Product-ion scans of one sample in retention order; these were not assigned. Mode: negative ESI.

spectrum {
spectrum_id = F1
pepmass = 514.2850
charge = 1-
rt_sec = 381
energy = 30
|peak_mz|RelativeIntensity|
|:---|:---|
|514.2848|100|
}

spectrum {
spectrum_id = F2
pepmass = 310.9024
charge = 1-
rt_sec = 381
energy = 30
|peak_mz|RelativeIntensity|
|:---|:---|
|274.8813|100|
|292.8919|55|
|232.9246|2|
}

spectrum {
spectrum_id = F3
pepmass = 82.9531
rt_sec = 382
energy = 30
|peak_mz|RelativeIntensity|
|:---|:---|
|82.9532|100|
|66.9582|4|
}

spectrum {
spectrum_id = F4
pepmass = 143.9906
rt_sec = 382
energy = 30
|peak_mz|RelativeIntensity|
|:---|:---|
|61.9873|100|
|74.0237|84|
|100.0757|11|
|106.0304|6|
}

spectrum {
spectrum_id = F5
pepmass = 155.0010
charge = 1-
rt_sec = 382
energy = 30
|peak_mz|RelativeIntensity|
|:---|:---|
|59.0128|100|
|136.9360|2|
|58.9835|2|
|59.0414|1|
}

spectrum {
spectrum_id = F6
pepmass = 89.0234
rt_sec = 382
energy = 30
|peak_mz|RelativeIntensity|
|:---|:---|
|89.0235|100|
|87.0077|2|
|71.0128|2|
|62.0026|1|
}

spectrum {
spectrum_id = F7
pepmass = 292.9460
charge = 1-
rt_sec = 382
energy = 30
|peak_mz|RelativeIntensity|
|:---|:---|
|274.8812|100|
|232.9247|18|
}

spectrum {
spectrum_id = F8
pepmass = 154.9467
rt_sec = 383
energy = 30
|peak_mz|RelativeIntensity|
|:---|:---|
|59.0128|100|
|154.9467|28|
|136.9360|2|
}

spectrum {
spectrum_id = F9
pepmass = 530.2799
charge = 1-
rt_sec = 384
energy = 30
|peak_mz|RelativeIntensity|
|:---|:---|
|530.2801|100|
|226.8662|7|
|359.0737|3|
|178.0482|3|
|121.1166|2|
}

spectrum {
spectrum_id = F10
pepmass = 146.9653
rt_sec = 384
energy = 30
|peak_mz|RelativeIntensity|
|:---|:---|
|61.9874|100|
|96.6995|2|
|122.6073|2|
|67.3152|2|
|87.6453|2|
|112.0133|2|
|110.5318|2|
|117.7135|2|
|101.6068|2|
|105.4137|2|
|116.6355|2|
|59.4846|2|
}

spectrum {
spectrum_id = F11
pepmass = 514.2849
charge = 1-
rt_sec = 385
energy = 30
|peak_mz|RelativeIntensity|
|:---|:---|
|514.2849|100|
}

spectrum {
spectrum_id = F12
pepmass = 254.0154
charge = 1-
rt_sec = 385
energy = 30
|peak_mz|RelativeIntensity|
|:---|:---|
|61.9873|100|
|61.9556|1|
}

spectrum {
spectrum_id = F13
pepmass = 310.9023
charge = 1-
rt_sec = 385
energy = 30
|peak_mz|RelativeIntensity|
|:---|:---|
|274.8811|100|
|292.8917|58|
|232.9245|2|
}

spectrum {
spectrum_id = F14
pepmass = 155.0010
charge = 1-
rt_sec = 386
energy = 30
|peak_mz|RelativeIntensity|
|:---|:---|
|59.0128|100|
|136.9359|2|
|58.9834|2|
}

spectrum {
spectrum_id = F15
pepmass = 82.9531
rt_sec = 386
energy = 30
|peak_mz|RelativeIntensity|
|:---|:---|
|82.9532|100|
|66.9582|4|
}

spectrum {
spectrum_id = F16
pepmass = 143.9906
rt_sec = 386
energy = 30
|peak_mz|RelativeIntensity|
|:---|:---|
|61.9873|100|
|74.0238|73|
|100.0757|12|
|51.0336|8|
|143.9900|8|
|140.8703|8|
|105.0756|7|
|59.9451|6|
}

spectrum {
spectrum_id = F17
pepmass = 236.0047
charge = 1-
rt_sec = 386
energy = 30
|peak_mz|RelativeIntensity|
|:---|:---|
|61.9873|100|
|142.9978|6|
|59.0128|5|
|217.9094|4|
}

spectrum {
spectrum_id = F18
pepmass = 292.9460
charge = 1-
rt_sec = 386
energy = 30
|peak_mz|RelativeIntensity|
|:---|:---|
|274.8812|100|
|232.9246|17|
}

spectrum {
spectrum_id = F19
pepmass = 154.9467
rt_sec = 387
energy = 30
|peak_mz|RelativeIntensity|
|:---|:---|
|59.0128|100|
|154.9466|29|
|136.9359|2|
}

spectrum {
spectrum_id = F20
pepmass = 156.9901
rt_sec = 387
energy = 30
|peak_mz|RelativeIntensity|
|:---|:---|
|59.0128|100|
|61.0170|4|
|112.9216|1|
|74.0238|1|
}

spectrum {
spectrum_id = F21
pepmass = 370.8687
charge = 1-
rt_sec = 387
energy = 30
|peak_mz|RelativeIntensity|
|:---|:---|
|370.8691|100|
|352.8583|15|
|292.8917|2|
|274.8809|2|
}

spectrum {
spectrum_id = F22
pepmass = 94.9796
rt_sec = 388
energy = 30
|peak_mz|RelativeIntensity|
|:---|:---|
|76.9690|100|
|94.9798|61|
|79.9564|6|
}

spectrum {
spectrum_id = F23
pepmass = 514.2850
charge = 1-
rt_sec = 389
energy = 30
|peak_mz|RelativeIntensity|
|:---|:---|
|514.2849|100|
|226.9588|1|
}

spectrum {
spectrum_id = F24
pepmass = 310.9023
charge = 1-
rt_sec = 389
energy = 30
|peak_mz|RelativeIntensity|
|:---|:---|
|274.8813|100|
|292.8918|57|
|232.9247|2|
}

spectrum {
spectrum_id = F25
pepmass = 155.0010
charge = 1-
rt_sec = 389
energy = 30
|peak_mz|RelativeIntensity|
|:---|:---|
|59.0129|100|
|136.9360|2|
|58.9835|2|
}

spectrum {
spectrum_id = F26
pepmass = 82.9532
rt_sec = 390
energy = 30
|peak_mz|RelativeIntensity|
|:---|:---|
|82.9532|100|
|66.9582|4|
}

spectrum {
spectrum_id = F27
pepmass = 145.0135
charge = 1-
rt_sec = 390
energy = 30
|peak_mz|RelativeIntensity|
|:---|:---|
|145.0139|100|
|71.0129|96|
|115.0030|73|
|99.0806|66|
|101.0711|45|
|75.0272|41|
|63.9925|35|
}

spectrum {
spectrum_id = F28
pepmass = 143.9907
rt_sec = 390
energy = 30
|peak_mz|RelativeIntensity|
|:---|:---|
|61.9873|100|
|74.0238|70|
|100.0758|7|
|119.9908|6|
|107.8941|6|
|101.1357|6|
}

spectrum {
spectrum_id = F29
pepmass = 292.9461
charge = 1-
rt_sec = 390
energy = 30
|peak_mz|RelativeIntensity|
|:---|:---|
|274.8812|100|
|232.9246|18|
}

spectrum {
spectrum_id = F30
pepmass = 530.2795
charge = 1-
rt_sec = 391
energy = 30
|peak_mz|RelativeIntensity|
|:---|:---|
|530.2797|100|
|61.9873|2|
|232.1087|2|
|464.4049|2|
|67.8812|2|
|76.0316|2|
|56.9115|2|
|58.0499|2|
}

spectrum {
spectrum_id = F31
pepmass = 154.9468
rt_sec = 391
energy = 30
|peak_mz|RelativeIntensity|
|:---|:---|
|59.0128|100|
|154.9467|28|
|136.9360|2|
}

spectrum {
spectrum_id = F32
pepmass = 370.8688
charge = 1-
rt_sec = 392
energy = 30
|peak_mz|RelativeIntensity|
|:---|:---|
|370.8691|100|
|352.8583|15|
|292.8916|2|
|274.8809|2|
}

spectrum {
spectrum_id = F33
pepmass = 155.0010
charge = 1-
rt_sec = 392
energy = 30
|peak_mz|RelativeIntensity|
|:---|:---|
|59.0128|100|
|136.9360|3|
|58.9835|2|
}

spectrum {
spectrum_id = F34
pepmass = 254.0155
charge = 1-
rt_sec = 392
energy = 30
|peak_mz|RelativeIntensity|
|:---|:---|
|61.9873|100|
|61.9559|1|
}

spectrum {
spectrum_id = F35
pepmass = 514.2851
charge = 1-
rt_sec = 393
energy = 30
|peak_mz|RelativeIntensity|
|:---|:---|
|514.2851|100|
}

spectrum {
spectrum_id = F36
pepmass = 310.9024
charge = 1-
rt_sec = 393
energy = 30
|peak_mz|RelativeIntensity|
|:---|:---|
|274.8813|100|
|292.8919|55|
|232.9248|2|
}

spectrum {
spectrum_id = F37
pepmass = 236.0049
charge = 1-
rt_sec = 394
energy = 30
|peak_mz|RelativeIntensity|
|:---|:---|
|61.9873|100|
|142.9978|7|
|59.0128|6|
|217.9095|4|
}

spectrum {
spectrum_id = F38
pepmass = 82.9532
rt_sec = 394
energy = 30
|peak_mz|RelativeIntensity|
|:---|:---|
|82.9531|100|
|66.9582|4|
}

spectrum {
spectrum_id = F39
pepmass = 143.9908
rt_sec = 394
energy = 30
|peak_mz|RelativeIntensity|
|:---|:---|
|61.9873|100|
|74.0238|71|
|72.0844|7|
|57.9337|7|
}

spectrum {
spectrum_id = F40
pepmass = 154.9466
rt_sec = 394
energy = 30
|peak_mz|RelativeIntensity|
|:---|:---|
|59.0128|100|
|154.9467|29|
|136.9360|2|
|58.9835|2|
}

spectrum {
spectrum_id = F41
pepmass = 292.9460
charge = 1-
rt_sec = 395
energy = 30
|peak_mz|RelativeIntensity|
|:---|:---|
|274.8813|100|
|232.9247|17|
}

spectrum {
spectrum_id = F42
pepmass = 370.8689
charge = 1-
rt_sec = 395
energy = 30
|peak_mz|RelativeIntensity|
|:---|:---|
|370.8689|100|
|352.8581|15|
|292.8915|2|
|274.8810|1|
}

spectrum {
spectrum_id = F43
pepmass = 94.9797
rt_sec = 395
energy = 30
|peak_mz|RelativeIntensity|
|:---|:---|
|76.9690|100|
|94.9798|63|
|79.9564|7|
|76.9253|1|
}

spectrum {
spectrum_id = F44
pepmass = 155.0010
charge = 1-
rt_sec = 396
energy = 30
|peak_mz|RelativeIntensity|
|:---|:---|
|59.0128|100|
|136.9360|2|
|58.9835|1|
}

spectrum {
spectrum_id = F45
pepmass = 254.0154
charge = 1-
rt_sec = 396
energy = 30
|peak_mz|RelativeIntensity|
|:---|:---|
|61.9873|100|
|61.9558|1|
}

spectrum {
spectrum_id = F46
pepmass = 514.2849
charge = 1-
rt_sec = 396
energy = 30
|peak_mz|RelativeIntensity|
|:---|:---|
|514.2850|100|
}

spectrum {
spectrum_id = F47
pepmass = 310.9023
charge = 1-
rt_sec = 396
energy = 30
|peak_mz|RelativeIntensity|
|:---|:---|
|274.8812|100|
|292.8918|58|
|232.9245|2|
}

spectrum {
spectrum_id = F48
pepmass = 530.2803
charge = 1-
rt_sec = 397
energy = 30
|peak_mz|RelativeIntensity|
|:---|:---|
|530.2798|100|
|237.1680|3|
|274.2992|3|
|233.1790|3|
|122.9749|3|
|152.9879|3|
|435.6738|3|
|161.8300|2|
|95.0094|2|
}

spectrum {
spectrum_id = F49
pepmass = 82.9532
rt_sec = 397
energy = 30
|peak_mz|RelativeIntensity|
|:---|:---|
|82.9532|100|
|66.9582|4|
}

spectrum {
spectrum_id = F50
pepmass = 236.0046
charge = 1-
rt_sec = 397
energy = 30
|peak_mz|RelativeIntensity|
|:---|:---|
|61.9873|100|
|59.0128|6|
|142.9978|6|
|217.9091|3|
}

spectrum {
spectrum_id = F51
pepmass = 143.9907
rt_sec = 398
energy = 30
|peak_mz|RelativeIntensity|
|:---|:---|
|74.0237|100|
|61.9873|99|
|115.0690|9|
|52.9444|9|
|78.9469|8|
|75.9111|8|
}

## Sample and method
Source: Mus musculus
Acquired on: Thermo Q Exactive HF-X Orbitrap
Study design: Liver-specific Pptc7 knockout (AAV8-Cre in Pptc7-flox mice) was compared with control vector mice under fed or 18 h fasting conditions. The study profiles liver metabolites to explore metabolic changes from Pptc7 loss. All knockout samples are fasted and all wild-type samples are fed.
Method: HILIC negative mode
Genotype: hepatic Pptc7 knockout
Extract: acetonitrile/methanol/water 4/4/2
Treatment: fasting 18 h
Material: Liver
Project: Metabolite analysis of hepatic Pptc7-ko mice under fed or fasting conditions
